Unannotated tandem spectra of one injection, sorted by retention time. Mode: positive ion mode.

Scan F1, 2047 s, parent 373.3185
128.9958:16 130.0602:12 130.9622:9
146.9779:10 147.9893:16 149.0244:13
241.0934:9 242.1312:25 243.1454:16
259.1587:14 260.1740:64 261.1216:100
355.3306:8 357.0820:9

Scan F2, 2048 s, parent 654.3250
569.1447:13 591.4570:4 594.0659:5
595.8491:4 610.2587:4 636.5392:11
637.3071:100 638.2452:8 645.2523:4

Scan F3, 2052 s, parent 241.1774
97.0567:7 123.1386:10 127.0658:5
129.0314:23 141.1304:9 142.9860:6
153.1948:10 157.1176:6 161.0616:8
163.1138:5 167.1378:5 169.1321:5
171.1609:4 185.0240:7 196.1313:10
197.2043:15 205.2162:52 213.2426:8
223.1534:100

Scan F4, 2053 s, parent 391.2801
113.0853:30 148.9921:88 167.0090:21
261.0811:25 279.1406:100

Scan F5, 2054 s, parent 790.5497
184.0631:9 515.3880:6 591.4216:8
605.5630:100 649.3074:5 670.5813:17
731.5065:7 772.6307:27 773.5312:20

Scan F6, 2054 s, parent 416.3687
119.0842:100 296.3275:26

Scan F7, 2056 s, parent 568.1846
371.0995:36 510.4432:4 519.1077:100
533.3105:4 549.4005:11 550.4319:16
551.3510:14

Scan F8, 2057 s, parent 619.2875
117.0087:100 147.0188:10 305.0901:10
361.1519:29 417.2140:12 451.1011:5
507.1628:8 533.2143:6 563.2251:6
589.2768:12 619.2872:88

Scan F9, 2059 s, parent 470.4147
156.0811:6 164.9327:8 211.7796:6
219.1634:5 239.1052:5 261.1864:7
273.2654:6 284.2650:4 285.1722:4
297.3350:5 298.2666:13 316.0417:6
334.9689:7 362.0256:9 363.0300:11
385.2748:6 391.3570:6 407.3132:16
408.9277:6 410.0810:17 412.3743:4
415.2780:5 416.3912:4 428.2299:12
435.4749:17 452.4084:73 453.3034:100
461.1121:18

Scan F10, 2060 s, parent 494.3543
155.0086:4 322.3430:100 340.3534:42
420.3190:12 476.3437:18 494.3541:19

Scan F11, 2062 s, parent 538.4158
104.1059:100 167.9778:4 184.0709:20
538.4159:43

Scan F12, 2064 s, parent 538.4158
167.9858:4 281.1002:9 283.0626:11
453.2306:5 460.3403:6 477.2770:29
478.3172:14 479.3217:4 495.1060:5
503.1171:4 505.1034:27 520.3244:32
521.1361:100 522.1818:9

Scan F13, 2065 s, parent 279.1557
149.0262:21 167.0547:20 178.1841:6
191.1933:8 193.1951:5 205.0338:100
237.1032:7 243.2624:6 261.1929:49
262.2416:7

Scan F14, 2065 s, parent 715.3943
491.1473:11 547.2092:46 603.2712:100
659.3323:32 715.3947:10

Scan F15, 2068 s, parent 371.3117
101.0587:50 111.0428:100 116.9667:7
129.0531:88 147.0633:14 195.0336:33

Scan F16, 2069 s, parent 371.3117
128.9881:24 146.9864:23 241.0874:32
259.1148:100

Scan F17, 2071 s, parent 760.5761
183.9380:100 219.0340:11 220.1294:6
280.9561:6 283.1041:6 505.1745:6
547.2980:4 575.5961:11 617.4088:6
715.3739:5 742.5771:23 743.5669:36

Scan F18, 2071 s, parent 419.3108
120.0874:10 124.9801:7 149.0217:100
179.9565:7 267.2514:7 327.1075:8

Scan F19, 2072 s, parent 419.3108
85.1121:10 127.0193:53 148.9442:13
265.2354:4 275.0093:100 279.2223:4
293.1356:46 391.2467:4 401.2616:32
402.2842:14

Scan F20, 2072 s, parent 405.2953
95.0844:7 123.1146:4 128.9521:6
149.0215:100 229.9208:8 234.9804:4
365.8948:11

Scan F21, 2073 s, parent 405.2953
113.1312:43 127.0854:48 141.0228:7
149.0040:11 195.0673:5 247.1892:7
261.1740:81 265.0571:12 271.1988:8
275.0651:30 279.1131:100 293.2189:26
307.0600:5 345.1955:19 359.3784:4
363.2370:7 369.3242:6 377.1849:4
387.2711:64 388.2552:18 396.8200:5

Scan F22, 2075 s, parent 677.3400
185.0628:14 371.3467:8 399.1829:7
407.4035:9 419.2018:9 429.4560:7
526.5521:13 571.2748:7 575.6831:8
579.7047:14 590.7252:18 591.9860:34
603.2177:7 614.5270:14 617.1216:14
618.3264:8 619.3542:6 621.5251:10
631.3699:7 634.1584:7 641.3141:6
642.3756:13 646.7325:7 650.2578:7
658.5173:25 659.5146:100 660.4827:10
668.2599:9

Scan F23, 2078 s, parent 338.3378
256.2223:100 308.2647:4 320.1422:17
321.2956:16

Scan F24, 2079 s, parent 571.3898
294.9754:2 311.2690:1 319.1697:2
339.1199:2 365.2294:2 371.2206:1
372.3515:2 381.2474:2 415.2943:1
479.3344:2 485.1689:1 486.2550:2
511.2551:4 512.3582:2 515.2690:2
521.5984:3 522.3242:4 527.5585:2
528.6356:2 536.4468:3 539.9341:2
543.6104:2 544.5842:2 553.2558:10
554.3318:8 562.7923:7 563.4945:2
571.3975:100

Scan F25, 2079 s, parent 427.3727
101.0587:47 111.0429:100 129.0531:77
147.0635:9 269.2077:14 301.1366:5

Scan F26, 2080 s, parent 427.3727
128.9800:13 269.1522:100 287.1916:22
409.3503:7

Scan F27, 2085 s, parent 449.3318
142.0871:5 160.0899:4 181.0506:4
182.1599:5 197.0601:4 273.2110:4
286.7446:6 303.3335:10 333.8918:5
335.9219:6 352.3678:5 364.1245:13
364.9364:7 375.3151:7 376.7766:6
386.1993:8 389.0725:28 390.2835:5
393.1362:10 405.4327:4 406.0594:6
413.2916:11 421.0957:7 431.3006:100
432.3731:38 433.3049:4 434.2521:4

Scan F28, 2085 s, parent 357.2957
115.0377:43 227.9228:12 267.9644:35
287.0039:8 316.8544:100 326.8499:31

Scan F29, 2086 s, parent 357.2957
113.1535:10 114.9892:43 133.0596:16
227.1792:18 245.0531:100 339.2356:26
340.1923:6 348.7904:4

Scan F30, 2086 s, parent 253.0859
95.0846:8 98.9836:4 108.9254:41
109.1000:7 116.9668:32 126.9358:10
132.9614:17 150.9537:9 150.9712:6
168.9820:100 193.0006:16 195.0336:31
211.0276:13 211.9083:5 229.9210:51
235.1648:5 235.2032:7 239.9161:20

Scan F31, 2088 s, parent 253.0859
59.0381:26 154.9486:5 169.1049:8
175.0565:6 193.0132:31 194.9893:100
207.2309:8 210.9728:67 217.0679:25
235.1328:79 236.1308:5

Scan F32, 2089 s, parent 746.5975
183.9690:100 605.6752:16 728.4912:16
729.5781:7 746.5957:9

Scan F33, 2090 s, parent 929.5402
419.2731:20 589.1518:24 597.1944:23
598.4463:17 654.2686:22 669.6621:100
670.6987:22 708.7797:19 719.9486:18
753.4562:29 773.2354:24 775.3104:18
793.3966:21 799.4001:16 827.3201:19
832.6202:19 844.5835:56 851.7144:15
854.9120:19 869.5630:33 871.4761:17
872.6023:19 885.4384:32 894.4340:15
903.3429:19 911.4396:69 912.6174:16
920.1511:26

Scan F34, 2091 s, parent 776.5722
184.0874:63 457.8091:5 491.3292:6
579.1925:5 591.5546:37 635.5234:19
636.4512:29 652.6202:11 655.4543:5
676.4788:16 713.2307:5 714.5265:4
717.5194:14 718.4398:5 732.2340:5
733.6244:6 740.6681:8 758.6320:100
759.6055:16

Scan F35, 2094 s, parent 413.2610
129.0475:5 255.2113:23 269.1575:18
272.2231:18 273.1602:13 301.1006:36
312.3648:100 313.3460:30 353.0098:8
356.3269:10 395.3594:10 396.3913:4

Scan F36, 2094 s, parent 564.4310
104.1059:100 184.0710:18 564.4313:35

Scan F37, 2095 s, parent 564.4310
370.9760:4 466.3574:8 477.3740:10
479.1551:9 503.2939:13 504.3241:14
505.2198:13 506.3284:9 507.2280:4
528.6570:5 542.8395:5 545.6642:13
546.3752:31 547.3075:100 548.3257:5

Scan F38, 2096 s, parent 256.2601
123.1189:5 157.1642:4 196.1274:13
203.1685:28 221.1898:53 238.1323:77
239.1931:100 256.2614:5

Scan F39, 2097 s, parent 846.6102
183.9726:5 564.2818:7 639.5336:6
661.6235:100 663.7266:5 688.9316:5
708.1676:5 759.5420:18 761.3607:11
787.5165:20 803.5941:9 810.7052:11
814.5365:5 828.7161:36

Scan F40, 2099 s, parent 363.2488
104.9915:8 109.1003:10 113.0644:6
123.1149:7 133.0840:6 149.0215:100
183.0510:6 186.1657:6 231.9154:9
251.0415:8 271.9644:10 308.9196:6
322.8491:34 332.8427:8

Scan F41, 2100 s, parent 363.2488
99.1012:27 148.9812:20 247.0853:100
265.1124:21 345.2430:21

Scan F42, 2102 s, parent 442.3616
219.1359:7 220.2282:8 242.0421:7
250.9406:6 270.2369:13 282.2391:9
297.2745:8 299.1537:14 310.1211:18
313.0092:61 323.3120:13 329.0049:10
338.2638:6 349.3431:10 356.3763:15
357.1479:23 358.9037:6 369.0099:89
382.2914:12 383.2646:6 384.3732:6
396.4658:6 397.3376:10 406.1865:8
407.0930:7 415.1600:9 424.4226:100
425.2563:85

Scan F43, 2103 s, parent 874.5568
548.3113:5 590.1948:11 672.5300:4
678.5677:4 689.6987:100 690.7871:6
716.4426:5 787.5557:49 788.5477:5
789.3021:12 790.3021:5 818.3552:5
830.9197:4 838.7489:4 856.6050:17
857.6356:8

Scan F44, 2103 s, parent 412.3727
123.1155:3 255.2287:18 272.2552:21
312.2861:84 356.3118:4 412.3740:100

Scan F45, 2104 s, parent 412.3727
255.1487:14 272.2158:17 312.2193:100
356.2563:9

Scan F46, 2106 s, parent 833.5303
107.0480:62 163.1097:100 184.0710:26
213.0882:16 219.1714:75 380.1771:12
486.2167:26 498.2172:29 546.2565:4
592.2560:20 746.4725:16

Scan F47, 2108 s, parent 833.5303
592.2147:88 648.2441:100 704.3353:30
746.5597:7 815.5914:4

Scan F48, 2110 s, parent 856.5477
184.0515:27 411.2514:4 470.3390:4
572.3457:12 574.3864:4 588.3813:6
594.9370:4 599.4329:12 638.3124:7
649.6818:6 659.5613:4 671.5753:13
769.6294:100 770.5359:6 771.4474:11
772.7250:11 776.6635:6 796.6553:8
797.7213:5 799.3873:5 810.5111:5
820.8450:5 821.6735:5 824.5571:5
833.6228:5 838.6289:21

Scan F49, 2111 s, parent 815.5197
184.0403:38 311.1154:6 385.1838:15
431.2572:37 447.2561:6 457.3188:9
505.3952:100 533.6882:9 597.5233:7
629.5884:5 630.5720:22 634.4058:9
658.7692:6 662.8367:7 675.5242:6
685.3890:6 721.5656:5 741.7666:9
755.3826:11 756.6270:26 758.1666:7
771.0853:13 780.5372:6 785.2068:6
786.6143:11 788.1172:5 797.4683:99
799.5470:9

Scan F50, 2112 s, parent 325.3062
96.0534:5 97.0968:4 105.1328:5
109.1322:7 123.0473:12 137.0862:8
151.0762:6 165.0684:12 207.0974:8
210.8784:5 213.1923:5 223.2499:9
233.2221:8 235.2397:28 239.2690:5
247.1509:4 251.1935:14 253.2633:21
255.2573:12 257.1875:100 258.1996:6
265.1097:11 267.1342:10 279.2858:10
281.2531:10 283.2018:5 295.2874:8
307.2927:94

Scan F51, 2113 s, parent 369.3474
95.0846:3 109.1000:4 111.1157:2
121.0998:2 123.1156:3 135.1153:8
147.1151:9 149.1305:3 161.1306:9
163.1463:2 175.1459:4 189.1614:4
203.1766:3 205.1927:1 215.1768:3
217.1924:2 219.2087:2 229.1921:2
233.2235:3 243.2077:4 247.2390:2
257.2235:3 259.2390:4 273.2543:2
287.2699:4 324.3224:7 327.0742:12
369.3484:100

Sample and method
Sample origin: Homo sapiens
Mass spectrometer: LTQ Orbitrap Velos
Preparation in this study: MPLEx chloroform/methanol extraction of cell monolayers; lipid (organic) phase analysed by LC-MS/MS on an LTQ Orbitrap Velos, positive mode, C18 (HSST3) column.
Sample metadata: extract: MPLEx chloroform/methanol, organic phase (lipids); material: cultured lung cells, lipid extract; time: 36 h; strain: Calu-3; method: lipidomics LC-MS/MS, positive mode, C18 column, LTQ Orbitrap Velos; treatment: pandemic H1N1 influenza virus (Cal04)
Study: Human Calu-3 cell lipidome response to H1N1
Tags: omics, lipidomics, H7N9
